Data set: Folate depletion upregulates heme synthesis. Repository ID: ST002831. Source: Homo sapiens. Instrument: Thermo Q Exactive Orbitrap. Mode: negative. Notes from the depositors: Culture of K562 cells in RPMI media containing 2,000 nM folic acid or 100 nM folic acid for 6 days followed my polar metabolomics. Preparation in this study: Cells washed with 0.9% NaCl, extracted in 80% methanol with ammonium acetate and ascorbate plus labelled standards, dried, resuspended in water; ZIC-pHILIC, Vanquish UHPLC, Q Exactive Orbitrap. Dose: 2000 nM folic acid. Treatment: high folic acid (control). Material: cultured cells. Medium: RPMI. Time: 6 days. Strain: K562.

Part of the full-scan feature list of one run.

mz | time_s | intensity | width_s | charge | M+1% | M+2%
94.981 | 17 | 2.7e6 | 6 | - | - | -
94.981 | 58 | 2.8e6 | 10 | - | - | -
94.981 | 64 | 2.7e6 | 11 | - | - | -
747.520 | 96 | 2.9e6 | 11 | 1 | 55 | 16
885.553 | 96 | 1.2e6 | 13 | 1 | 56 | -
773.538 | 96 | 1.2e6 | 11 | 1 | 52 | -
883.539 | 96 | 8.8e5 | 11 | 1 | 53 | -
819.522 | 96 | 8.8e5 | 11 | 1 | 45 | -
788.551 | 98 | 1.0e6 | 15 | 1 | 50 | -
861.554 | 98 | 9.2e5 | 13 | 1 | 50 | -
835.536 | 98 | 8.1e5 | 13 | - | - | -
820.574 | 101 | 7.4e6 | 26 | 1 | 48 | 13
792.543 | 101 | 3.1e6 | 17 | 1 | 42 | 18
846.592 | 101 | 3.1e6 | 22 | 1 | 48 | -
818.559 | 101 | 1.6e6 | 22 | 1 | 45 | -
283.264 | 103 | 3.5e6 | 14 | 1 | 19 | 2
281.248 | 103 | 1.8e6 | 13 | 1 | 19 | -
742.542 | 103 | 9.5e5 | 19 | 1 | 44 | -
311.168 | 103 | 8.2e5 | 11 | 1 | 16 | 4
766.527 | 103 | 8.2e5 | 19 | - | - | -
255.233 | 105 | 6.8e6 | 14 | 1 | 19 | 1
374.245 | 105 | 5.3e6 | 12 | 1 | 21 | 3
298.943 | 105 | 2.4e6 | 8 | 1 | 5 | 4
763.565 | 105 | 8.2e5 | 30 | 1 | 42 | 12
205.160 | 107 | 1.8e7 | 17 | 1 | 15 | 1
327.072 | 107 | 1.8e6 | 9 | 1 | 16 | 2
296.041 | 109 | 1.2e6 | 9 | 1 | 15 | -
312.036 | 110 | 1.3e6 | 8 | 1 | 15 | -
374.073 | 111 | 6.7e6 | 9 | 1 | 15 | 3
301.056 | 111 | 4.0e6 | 10 | 1 | 13 | -
371.062 | 111 | 2.4e6 | 8 | 1 | 16 | 3
311.041 | 111 | 1.1e6 | 9 | 1 | 10 | 18
386.073 | 113 | 2.4e6 | 9 | 1 | 15 | 3
584.357 | 113 | 9.7e5 | 17 | 1 | 32 | -
169.014 | 114 | 1.3e7 | 11 | 1 | 8 | -
369.046 | 114 | 6.8e6 | 7 | 1 | 16 | 2
326.052 | 114 | 1.4e6 | 10 | 1 | 13 | -
556.326 | 115 | 1.4e6 | 17 | 1 | 27 | 8
257.030 | 116 | 6.2e6 | 12 | 1 | 10 | 2
199.025 | 116 | 3.3e6 | 11 | 1 | 9 | -
416.083 | 116 | 2.8e6 | 9 | 1 | 15 | 3
358.078 | 116 | 1.4e6 | 10 | 1 | 16 | 4
331.031 | 116 | 1.2e6 | 14 | 1 | 15 | -
354.083 | 116 | 8.1e5 | 19 | 1 | 15 | -
398.073 | 117 | 2.1e6 | 9 | 1 | 16 | -
273.025 | 118 | 9.4e6 | 9 | 1 | 12 | 2
254.030 | 118 | 3.1e6 | 9 | 1 | 12 | -
157.123 | 118 | 2.1e6 | 13 | 1 | 9 | -
317.051 | 118 | 2.1e6 | 10 | 1 | 14 | 5
229.035 | 118 | 2.0e6 | 9 | - | - | -
197.009 | 118 | 9.9e5 | 9 | - | - | -
313.056 | 120 | 1.9e7 | 7 | 1 | 14 | 2
171.139 | 120 | 2.6e6 | 13 | 1 | 11 | -
200.056 | 120 | 1.7e6 | 9 | - | - | -
154.014 | 120 | 1.4e6 | 11 | - | - | -
315.035 | 121 | 2.2e6 | 13 | 1 | 13 | -
273.061 | 122 | 4.3e7 | 8 | 1 | 12 | 2
243.014 | 122 | 3.8e6 | 8 | 1 | 8 | -
209.057 | 122 | 2.9e6 | 9 | 1 | 10 | -
383.073 | 122 | 1.7e6 | 9 | 1 | 18 | 7
143.108 | 122 | 1.3e6 | 15 | 1 | 9 | -
270.062 | 124 | 1.3e7 | 7 | 1 | 12 | 1
238.035 | 124 | 1.0e7 | 7 | 1 | 12 | 1
285.025 | 124 | 4.5e6 | 9 | 1 | 12 | 2
241.035 | 124 | 3.6e6 | 8 | 1 | 10 | -
210.041 | 124 | 2.8e6 | 17 | 1 | 10 | -
307.112 | 124 | 2.3e6 | 9 | 1 | 18 | 5
227.020 | 124 | 2.1e6 | 10 | - | - | -
206.009 | 124 | 1.3e6 | 11 | - | - | -
242.176 | 124 | 1.1e6 | 7 | 1 | 11 | -
359.073 | 124 | 1.0e6 | 9 | 1 | 14 | -
268.046 | 126 | 1.4e6 | 10 | 1 | 14 | -
347.062 | 129 | 3.1e6 | 10 | 1 | 14 | 5
166.014 | 129 | 1.6e6 | 11 | 1 | 7 | -
286.057 | 129 | 1.3e6 | 14 | 1 | 13 | -
283.046 | 129 | 9.0e5 | 10 | 1 | 11 | 10
284.041 | 129 | 8.7e5 | 13 | 1 | 10 | -
259.045 | 130 | 4.9e7 | 9 | 1 | 11 | 2
228.051 | 130 | 4.3e7 | 9 | 1 | 10 | 1
310.057 | 130 | 8.4e6 | 8 | 1 | 16 | 2
254.067 | 130 | 1.1e6 | 11 | 1 | 13 | -
262.056 | 131 | 4.9e6 | 7 | 1 | 10 | -
158.046 | 131 | 4.7e6 | 9 | - | - | -
156.006 | 131 | 4.7e6 | 9 | 1 | 6 | -
216.051 | 131 | 3.5e6 | 11 | 1 | 9 | -
196.025 | 131 | 3.4e6 | 15 | 1 | 9 | -
94.981 | 131 | 3.4e6 | 50 | - | - | -
156.030 | 131 | 2.3e6 | 11 | - | - | -
152.035 | 131 | 8.8e5 | 13 | - | - | -
316.067 | 132 | 1.1e6 | 9 | 1 | 13 | -
228.015 | 133 | 4.9e7 | 9 | 1 | 8 | 1
289.056 | 133 | 2.4e7 | 8 | 1 | 12 | 2
215.020 | 133 | 7.2e6 | 11 | 1 | 8 | -
151.999 | 133 | 3.6e6 | 11 | 1 | 7 | -
243.051 | 133 | 2.8e6 | 8 | 1 | 12 | -
184.025 | 133 | 2.7e6 | 11 | 1 | 9 | -
229.035 | 133 | 2.5e6 | 8 | 1 | 7 | -
271.046 | 133 | 1.5e6 | 12 | 1 | 12 | -
227.056 | 133 | 1.3e6 | 9 | - | - | -
214.036 | 133 | 1.3e6 | 11 | - | - | -
287.041 | 134 | 7.0e6 | 8 | 1 | 12 | 2
398.073 | 134 | 1.7e6 | 8 | 1 | 14 | -
360.057 | 134 | 9.2e5 | 6 | 1 | 16 | -
186.041 | 135 | 3.9e7 | 9 | 1 | 8 | 1
212.020 | 135 | 7.8e6 | 11 | 1 | 8 | -
199.025 | 135 | 4.8e6 | 9 | 1 | 9 | -
333.046 | 135 | 3.8e6 | 6 | 1 | 9 | 3
258.062 | 135 | 3.3e6 | 8 | 1 | 12 | -
226.036 | 135 | 3.2e6 | 9 | 1 | 10 | -
356.062 | 135 | 3.0e6 | 6 | 1 | 15 | -
168.030 | 135 | 2.3e6 | 15 | 1 | 7 | -
526.165 | 135 | 1.6e6 | 5 | 1 | 30 | -
145.014 | 135 | 1.1e6 | 9 | - | - | -
115.076 | 135 | 9.4e5 | 13 | - | - | -
289.119 | 135 | 8.4e5 | 5 | - | - | -
99.009 | 137 | 2.0e6 | 11 | - | - | -
198.041 | 137 | 2.0e6 | 28 | - | - | -
129.056 | 137 | 1.5e6 | 15 | - | - | -
171.030 | 137 | 1.2e6 | 21 | - | - | -
274.056 | 137 | 1.0e6 | 15 | - | - | -
303.036 | 139 | 2.6e7 | 13 | 1 | 12 | 2
300.109 | 139 | 8.9e5 | 23 | - | - | -
201.040 | 141 | 2.6e8 | 15 | 1 | 9 | 1
241.035 | 141 | 1.3e7 | 13 | 1 | 11 | 2
187.025 | 144 | 5.5e6 | 15 | 1 | 8 | 2
182.046 | 144 | 3.6e6 | 17 | 1 | 9 | -
94.981 | 144 | 2.5e6 | 6 | - | - | -
193.025 | 144 | 1.8e6 | 13 | 1 | 8 | -
201.031 | 144 | 1.8e6 | 15 | - | - | -
240.051 | 146 | 1.2e7 | 22 | 1 | 10 | -
293.051 | 146 | 4.5e6 | 17 | 1 | 10 | -
298.057 | 146 | 2.1e6 | 18 | 1 | 12 | -
212.056 | 146 | 1.9e6 | 21 | - | - | -
312.036 | 146 | 1.5e6 | 16 | 1 | 16 | 5
281.078 | 146 | 1.5e6 | 17 | 1 | 14 | -
111.009 | 146 | 9.1e5 | 15 | - | - | -
139.051 | 148 | 2.2e6 | 13 | 1 | 8 | -
201.052 | 148 | 8.9e5 | 17 | - | - | -
327.036 | 150 | 4.2e6 | 23 | 1 | 15 | 4
269.030 | 150 | 1.4e6 | 11 | 1 | 16 | -
153.030 | 150 | 1.1e6 | 13 | - | - | -
213.004 | 152 | 1.2e6 | 11 | 1 | 10 | -
94.980 | 154 | 3.1e6 | 15 | - | - | -
101.024 | 157 | 3.0e7 | 9 | - | - | -
275.040 | 157 | 2.9e7 | 13 | 1 | 11 | 2
185.009 | 157 | 1.4e7 | 15 | 1 | 7 | 1
261.025 | 157 | 1.5e6 | 31 | 1 | 10 | -
329.051 | 157 | 1.0e6 | 13 | 1 | 17 | 7
125.036 | 159 | 2.0e7 | 9 | 1 | 6 | -
161.045 | 159 | 1.8e6 | 15 | 1 | 7 | -
159.030 | 159 | 1.2e6 | 15 | - | - | -
245.030 | 161 | 3.0e8 | 13 | 1 | 10 | 2
192.066 | 161 | 1.8e7 | 19 | 1 | 11 | -
256.046 | 161 | 1.7e6 | 17 | 1 | 9 | -
102.028 | 161 | 1.7e6 | 15 | 1 | 13 | -
156.030 | 161 | 1.4e6 | 17 | - | - | -
326.052 | 161 | 1.4e6 | 15 | 1 | 13 | -
145.014 | 161 | 9.1e5 | 19 | - | - | -
161.009 | 163 | 1.0e6 | 13 | - | - | -
245.047 | 163 | 8.2e5 | 11 | 1 | 10 | -
214.036 | 165 | 6.3e6 | 17 | 1 | 9 | -
170.046 | 165 | 2.6e6 | 17 | 1 | 7 | -
245.040 | 165 | 1.3e6 | 13 | - | - | -
244.046 | 166 | 2.2e6 | 18 | - | - | -
229.035 | 167 | 9.3e6 | 14 | 1 | 9 | 1
254.067 | 167 | 2.8e6 | 18 | 1 | 13 | -
272.041 | 167 | 9.5e5 | 33 | - | - | -
257.066 | 169 | 7.6e6 | 14 | 1 | 13 | 2
243.051 | 169 | 2.1e6 | 14 | 1 | 11 | 5
225.040 | 169 | 2.1e6 | 14 | 1 | 12 | -
157.062 | 169 | 8.3e5 | 13 | - | - | -
255.051 | 170 | 4.1e6 | 15 | 1 | 10 | -
94.980 | 171 | 3.5e6 | 17 | - | - | -
213.040 | 171 | 2.3e6 | 13 | 1 | 10 | -
105.019 | 174 | 1.7e7 | 11 | 1 | 4 | -
205.035 | 174 | 5.3e6 | 30 | - | - | -
273.025 | 176 | 2.1e7 | 19 | 1 | 12 | -
172.025 | 176 | 1.3e7 | 15 | 1 | 7 | -
114.019 | 176 | 4.8e6 | 17 | - | - | -
190.035 | 176 | 4.2e6 | 15 | 1 | 5 | -
96.009 | 176 | 2.9e6 | 15 | - | - | -
98.996 | 176 | 1.7e6 | 13 | - | - | -
128.035 | 176 | 1.4e6 | 17 | - | - | -
101.061 | 176 | 1.1e6 | 17 | - | - | -
291.035 | 178 | 6.8e6 | 19 | 1 | 12 | -
167.046 | 178 | 1.2e6 | 17 | - | - | -
156.961 | 178 | 1.1e6 | 13 | - | - | -
157.014 | 180 | 9.0e8 | 13 | 1 | 7 | 1
129.019 | 180 | 3.2e6 | 15 | - | - | -
386.073 | 180 | 1.3e6 | 15 | - | - | -
186.041 | 182 | 7.2e6 | 28 | - | - | -
142.051 | 182 | 7.1e6 | 13 | 1 | 5 | -
157.008 | 182 | 5.5e6 | 9 | - | - | -
232.046 | 182 | 4.2e6 | 13 | 1 | 10 | -
262.056 | 182 | 1.3e6 | 14 | - | - | -
121.029 | 182 | 1.2e6 | 13 | - | - | -
157.004 | 182 | 1.2e6 | 15 | - | - | -
171.030 | 182 | 9.9e5 | 15 | - | - | -
123.056 | 182 | 9.8e5 | 15 | - | - | -
155.046 | 182 | 8.9e5 | 19 | - | - | -
353.049 | 184 | 3.1e6 | 13 | 1 | 21 | 4
243.014 | 184 | 1.2e6 | 17 | - | - | -
270.062 | 184 | 8.3e5 | 30 | - | - | -
174.041 | 187 | 1.6e7 | 15 | 1 | 6 | 3
297.073 | 187 | 1.9e6 | 14 | 1 | 14 | -
256.046 | 187 | 1.5e6 | 13 | 1 | 11 | -
284.077 | 189 | 7.2e6 | 16 | 1 | 14 | 2
169.014 | 189 | 3.2e6 | 19 | 1 | 9 | -
124.988 | 189 | 1.4e6 | 15 | - | - | -
290.091 | 190 | 1.3e6 | 15 | 1 | 9 | -
158.009 | 191 | 3.6e6 | 15 | 1 | 6 | -
215.020 | 193 | 5.7e7 | 15 | 1 | 9 | 1
185.009 | 193 | 2.6e7 | 15 | 1 | 7 | 7
152.983 | 193 | 2.6e7 | 15 | 1 | 6 | 1
292.067 | 193 | 1.1e6 | 33 | - | - | -
228.015 | 193 | 8.4e5 | 15 | 1 | 14 | -
111.009 | 195 | 2.9e7 | 15 | 1 | 5 | -
283.057 | 195 | 2.5e6 | 14 | 1 | 11 | -
143.035 | 195 | 2.3e6 | 11 | 1 | 11 | -
299.041 | 195 | 2.2e6 | 14 | 1 | 15 | 3
159.030 | 195 | 1.3e6 | 13 | - | - | -
130.998 | 195 | 1.2e6 | 11 | - | - | -
187.025 | 197 | 2.6e8 | 17 | 1 | 8 | 1
151.051 | 197 | 9.7e5 | 24 | - | - | -
135.030 | 199 | 1.2e6 | 6 | - | - | -
140.035 | 199 | 8.7e5 | 19 | - | - | -
385.041 | 201 | 1.1e6 | 9 | 1 | 16 | -
187.017 | 202 | 1.4e6 | 19 | - | - | -
202.036 | 202 | 1.3e6 | 17 | - | - | -
89.024 | 204 | 2.0e7 | 13 | 1 | 3 | 1
135.056 | 204 | 2.3e6 | 28 | - | - | -
123.056 | 204 | 1.4e6 | 6 | - | - | -
117.019 | 206 | 1.7e7 | 13 | 1 | 4 | -
161.009 | 206 | 1.1e7 | 13 | 1 | 5 | 2
327.036 | 206 | 1.1e7 | 14 | 1 | 15 | 2
135.030 | 206 | 8.9e6 | 11 | 1 | 3 | -
99.009 | 206 | 2.1e6 | 13 | 1 | 5 | -
313.056 | 206 | 8.4e5 | 17 | 1 | 20 | -
71.014 | 208 | 3.9e6 | 9 | 1 | 4 | -
259.046 | 209 | 4.0e7 | 16 | 1 | 11 | 2
212.020 | 210 | 1.2e7 | 15 | 1 | 9 | -
153.067 | 210 | 5.7e6 | 13 | 1 | 7 | -
123.056 | 210 | 4.5e6 | 13 | 1 | 5 | -
179.994 | 210 | 2.6e6 | 13 | 1 | 8 | -
133.041 | 210 | 1.4e6 | 17 | - | - | -
219.014 | 210 | 1.2e6 | 15 | - | - | -
121.041 | 212 | 3.8e6 | 17 | 1 | 6 | -
108.009 | 212 | 1.4e6 | 15 | - | - | -
288.072 | 212 | 1.2e6 | 19 | 1 | 13 | -
154.014 | 212 | 8.9e5 | 13 | - | - | -
222.041 | 213 | 1.4e6 | 15 | 1 | 13 | -
217.035 | 214 | 3.8e6 | 15 | 1 | 9 | -
316.067 | 214 | 2.0e6 | 16 | 1 | 12 | 2
184.025 | 217 | 1.3e6 | 17 | - | - | -
168.066 | 217 | 1.0e6 | 13 | 1 | 9 | -
111.056 | 219 | 5.3e6 | 13 | 1 | 6 | -
160.025 | 219 | 2.4e6 | 17 | 1 | 5 | -
151.999 | 219 | 2.2e6 | 15 | 1 | 6 | -
250.057 | 219 | 1.7e6 | 27 | 1 | 10 | 5
175.025 | 219 | 9.7e5 | 43 | - | - | -
94.980 | 225 | 3.9e6 | 37 | - | - | -
381.068 | 225 | 1.3e6 | 22 | 1 | 11 | 7
144.030 | 225 | 1.1e6 | 6 | - | - | -
281.078 | 225 | 1.1e6 | 23 | 1 | 15 | -
213.040 | 225 | 9.2e5 | 24 | 1 | 9 | -
152.983 | 227 | 6.9e6 | 19 | - | - | -
185.018 | 227 | 1.5e6 | 17 | - | - | -
185.000 | 227 | 1.5e6 | 13 | - | - | -
185.009 | 230 | 2.3e8 | 19 | 1 | 8 | 1
124.988 | 230 | 5.7e6 | 19 | 1 | 6 | -
288.036 | 232 | 1.9e6 | 19 | 1 | 11 | -
185.001 | 232 | 1.3e6 | 19 | - | - | -
144.030 | 236 | 3.3e6 | 13 | 1 | 7 | -
145.014 | 236 | 1.6e6 | 19 | 1 | 6 | -
112.004 | 236 | 8.4e5 | 19 | - | - | -
127.004 | 238 | 1.7e7 | 17 | 1 | 6 | 1
220.046 | 238 | 3.5e6 | 21 | 1 | 8 | 3
143.035 | 238 | 8.4e5 | 24 | - | - | -
99.009 | 238 | 8.1e5 | 17 | - | - | -
75.009 | 243 | 6.1e6 | 6 | - | - | -
273.025 | 243 | 1.9e6 | 21 | - | - | -
156.030 | 245 | 3.3e6 | 32 | 1 | 7 | -
103.004 | 247 | 7.4e6 | 9 | - | - | -
215.020 | 247 | 1.0e6 | 28 | 1 | 9 | -
199.036 | 247 | 9.4e5 | 28 | 1 | 8 | -
200.020 | 247 | 8.8e5 | 32 | 1 | 9 | -
251.067 | 253 | 9.5e5 | 25 | - | - | -
75.009 | 256 | 4.6e7 | 9 | - | - | -
178.051 | 256 | 8.1e6 | 26 | 1 | 10 | -
89.024 | 258 | 1.2e6 | 9 | - | - | -
226.036 | 258 | 8.3e5 | 20 | - | - | -
75.009 | 260 | 5.5e7 | 6 | 1 | 3 | 1
327.036 | 260 | 5.6e6 | 4 | 1 | 15 | -
245.030 | 260 | 3.5e6 | 7 | 1 | 8 | 1
385.041 | 260 | 2.0e6 | 4 | 1 | 16 | -
103.004 | 262 | 2.5e7 | 13 | 1 | 3 | 1
130.999 | 262 | 5.7e6 | 15 | 1 | 3 | 1
75.009 | 264 | 5.7e7 | 9 | 1 | 3 | 1
72.993 | 264 | 5.2e6 | 6 | - | - | -
319.067 | 264 | 2.3e6 | 26 | 1 | 13 | 8
247.046 | 264 | 1.8e6 | 23 | 1 | 9 | -
215.067 | 266 | 4.4e6 | 15 | 1 | 10 | -
74.001 | 266 | 2.4e6 | 6 | - | - | -
422.094 | 266 | 2.0e6 | 16 | 1 | 20 | 5
308.992 | 266 | 1.0e6 | 8 | 1 | 7 | -
218.103 | 269 | 2.8e7 | 13 | 1 | 9 | 1
72.993 | 269 | 1.7e7 | 6 | 1 | 2 | -
133.014 | 269 | 7.0e6 | 11 | 1 | 4 | -
158.046 | 269 | 3.6e6 | 11 | 1 | 7 | -
126.020 | 269 | 3.6e6 | 11 | 1 | 6 | -
360.111 | 269 | 1.3e6 | 9 | 1 | 15 | -
117.019 | 269 | 1.1e6 | 9 | - | - | -
216.051 | 269 | 1.1e6 | 17 | 1 | 9 | -
115.004 | 269 | 1.0e6 | 6 | - | - | -
243.081 | 271 | 4.7e6 | 12 | 1 | 11 | 4
275.021 | 271 | 3.8e6 | 7 | 1 | 8 | 2
145.014 | 271 | 2.0e6 | 13 | - | - | -
289.037 | 271 | 1.9e6 | 10 | 1 | 10 | -
221.066 | 271 | 1.9e6 | 15 | 1 | 9 | -
71.014 | 271 | 1.6e6 | 13 | - | - | -
198.041 | 271 | 1.1e6 | 15 | 1 | 11 | -
274.025 | 271 | 9.4e5 | 9 | 1 | 12 | 34
87.009 | 271 | 9.1e5 | 15 | - | - | -
147.030 | 273 | 5.1e6 | 13 | 1 | 6 | -
335.062 | 273 | 3.9e6 | 14 | 1 | 13 | 3
190.036 | 273 | 1.3e6 | 15 | - | - | -
300.072 | 275 | 5.8e6 | 15 | 1 | 12 | -
94.981 | 275 | 3.9e6 | 15 | - | - | -
390.068 | 275 | 2.0e6 | 20 | 1 | 16 | 6
186.041 | 277 | 2.6e8 | 15 | 1 | 8 | 1
187.024 | 277 | 9.6e6 | 17 | 1 | 8 | 1
157.014 | 277 | 8.8e6 | 17 | 1 | 7 | 1
172.025 | 277 | 1.7e6 | 17 | 1 | 8 | -
327.036 | 279 | 2.2e7 | 13 | 1 | 14 | 2
204.051 | 279 | 4.5e6 | 17 | 1 | 7 | -
142.014 | 279 | 3.3e6 | 22 | 1 | 6 | -
395.071 | 279 | 3.2e6 | 14 | 1 | 13 | 3
384.057 | 279 | 3.1e6 | 22 | 1 | 16 | 4
250.057 | 279 | 2.0e6 | 18 | - | - | -
186.032 | 279 | 1.9e6 | 11 | - | - | -
129.019 | 279 | 1.9e6 | 26 | 1 | 7 | -
174.041 | 279 | 8.2e5 | 24 | - | - | -
114.019 | 279 | 8.1e5 | 24 | - | - | -
186.050 | 281 | 1.4e6 | 15 | - | - | -
214.036 | 286 | 2.4e7 | 19 | 1 | 9 | 1
170.046 | 286 | 3.8e6 | 19 | 1 | 8 | -
137.035 | 286 | 1.5e6 | 9 | - | - | -
164.072 | 288 | 1.4e7 | 15 | 1 | 10 | -
200.020 | 290 | 7.2e6 | 19 | 1 | 7 | -
137.036 | 290 | 2.1e6 | 11 | 1 | 8 | -
174.099 | 290 | 1.3e6 | 17 | - | - | -
277.020 | 290 | 8.3e5 | 16 | 1 | 9 | -
181.050 | 294 | 1.5e6 | 17 | 1 | 10 | -
94.980 | 297 | 3.7e6 | 65 | - | - | -
173.009 | 297 | 1.6e6 | 17 | 1 | 7 | -
319.067 | 297 | 1.3e6 | 23 | 1 | 14 | 4
244.046 | 299 | 4.1e6 | 18 | 1 | 9 | 1
239.067 | 299 | 1.8e6 | 26 | - | - | -
181.014 | 303 | 9.0e6 | 24 | 1 | 8 | -
202.036 | 303 | 6.8e6 | 30 | 1 | 8 | -
130.051 | 303 | 5.1e6 | 26 | 1 | 6 | -
98.025 | 303 | 2.9e6 | 28 | 1 | 4 | -
229.035 | 303 | 1.7e6 | 27 | 1 | 10 | -
275.041 | 303 | 9.4e5 | 28 | 1 | 11 | -
360.057 | 304 | 4.7e6 | 29 | - | - | -
213.040 | 305 | 2.1e7 | 24 | 1 | 10 | 1
211.025 | 305 | 7.5e6 | 26 | 1 | 9 | 3
355.031 | 305 | 3.5e6 | 27 | 1 | 16 | -
169.014 | 305 | 2.4e6 | 30 | - | - | -
315.083 | 307 | 2.9e6 | 27 | 1 | 13 | 2
316.067 | 307 | 1.6e6 | 34 | 1 | 13 | -
123.020 | 307 | 8.6e5 | 15 | - | - | -
145.062 | 310 | 1.6e6 | 28 | 1 | 6 | -
293.051 | 312 | 8.1e5 | 24 | - | - | -
89.024 | 316 | 3.0e6 | 7 | - | - | -
243.051 | 318 | 2.3e6 | 25 | 1 | 9 | -
250.057 | 318 | 2.1e6 | 26 | - | - | -
171.077 | 318 | 1.2e6 | 15 | 1 | 6 | -
415.052 | 318 | 8.5e5 | 69 | 1 | 17 | -
131.090 | 323 | 2.4e6 | 9 | - | - | -
147.030 | 325 | 3.4e6 | 13 | 1 | 7 | -
191.020 | 325 | 9.8e5 | 28 | - | - | -
130.087 | 327 | 3.8e7 | 17 | - | - | -
89.024 | 327 | 1.3e7 | 11 | - | - | -
129.019 | 327 | 1.2e6 | 43 | - | - | -
327.036 | 329 | 2.9e6 | 4 | 1 | 13 | 4
385.041 | 329 | 8.1e5 | 4 | - | - | -
128.035 | 331 | 1.0e6 | 15 | - | - | -
327.036 | 333 | 3.9e6 | 4 | 1 | 15 | -
385.041 | 333 | 1.0e6 | 4 | 1 | 21 | -
245.030 | 333 | 9.5e5 | 4 | 1 | 8 | -
89.024 | 336 | 1.5e7 | 17 | - | - | -
96.009 | 336 | 1.1e6 | 17 | - | - | -
200.020 | 338 | 7.2e7 | 39 | 1 | 8 | 1
156.030 | 338 | 2.6e7 | 39 | 1 | 7 | 1
401.047 | 338 | 1.1e7 | 35 | 1 | 15 | -
124.004 | 338 | 8.1e6 | 39 | 1 | 6 | -
141.007 | 340 | 1.4e6 | 39 | 1 | 6 | -
423.029 | 342 | 1.9e6 | 36 | 1 | 15 | 4
96.009 | 342 | 1.1e6 | 15 | 1 | 5 | -
